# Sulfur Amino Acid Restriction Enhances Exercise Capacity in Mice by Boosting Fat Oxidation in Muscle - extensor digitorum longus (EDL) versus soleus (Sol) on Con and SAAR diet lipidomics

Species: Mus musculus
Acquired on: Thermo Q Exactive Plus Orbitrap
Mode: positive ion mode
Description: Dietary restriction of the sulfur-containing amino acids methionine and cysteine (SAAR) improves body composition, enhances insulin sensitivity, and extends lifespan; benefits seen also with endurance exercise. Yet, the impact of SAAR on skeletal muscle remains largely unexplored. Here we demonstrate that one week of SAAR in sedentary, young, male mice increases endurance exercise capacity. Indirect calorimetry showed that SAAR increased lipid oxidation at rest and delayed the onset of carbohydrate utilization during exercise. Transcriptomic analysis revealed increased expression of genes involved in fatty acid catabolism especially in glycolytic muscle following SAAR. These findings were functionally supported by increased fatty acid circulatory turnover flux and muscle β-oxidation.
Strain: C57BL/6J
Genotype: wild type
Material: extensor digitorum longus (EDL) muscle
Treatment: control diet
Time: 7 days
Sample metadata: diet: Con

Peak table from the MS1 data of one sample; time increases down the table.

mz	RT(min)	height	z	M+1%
600.520	16.29	1.8e5	-	-
756.605	16.29	1.8e5	-	-
593.467	16.32	9.2e5	1	38
756.634	16.32	9.0e5	1	48
965.864	16.32	4.1e5	1	69
386.341	16.32	3.9e5	-	-
524.540	16.32	2.7e5	1	38
572.449	16.32	2.1e5	-	-
868.678	16.32	2.1e5	1	52
393.290	16.32	2.0e5	-	-
566.551	16.32	1.9e5	-	-
680.571	16.32	1.7e5	-	-
776.653	16.32	1.6e5	-	-
507.513	16.34	4.7e5	1	37
483.271	16.34	2.3e5	-	-
508.415	16.34	2.1e5	-	-
423.214	16.34	2.0e5	-	-
365.105	16.34	2.0e5	-	-
813.700	16.34	1.7e5	-	-
834.679	16.34	1.6e5	-	-
486.394	16.36	8.8e5	1	33
820.663	16.36	4.7e5	1	41
738.624	16.36	3.1e5	1	41
491.409	16.36	1.8e5	-	-
547.472	16.36	1.5e5	-	-
640.587	16.39	1.1e6	1	38
798.680	16.39	8.4e5	1	51
735.437	16.39	6.1e5	1	28
682.635	16.39	3.4e5	-	-
633.485	16.39	2.5e5	-	-
777.467	16.39	2.3e5	-	-
897.266	16.41	1.5e5	1	86
668.582	16.41	1.5e5	-	-
626.535	16.43	7.8e5	1	43
620.597	16.43	3.3e5	1	54
732.661	16.43	1.8e5	-	-
732.590	16.43	1.7e5	-	-
874.632	16.43	1.5e5	-	-
780.755	16.46	4.9e5	-	-
521.529	16.46	4.1e5	1	34
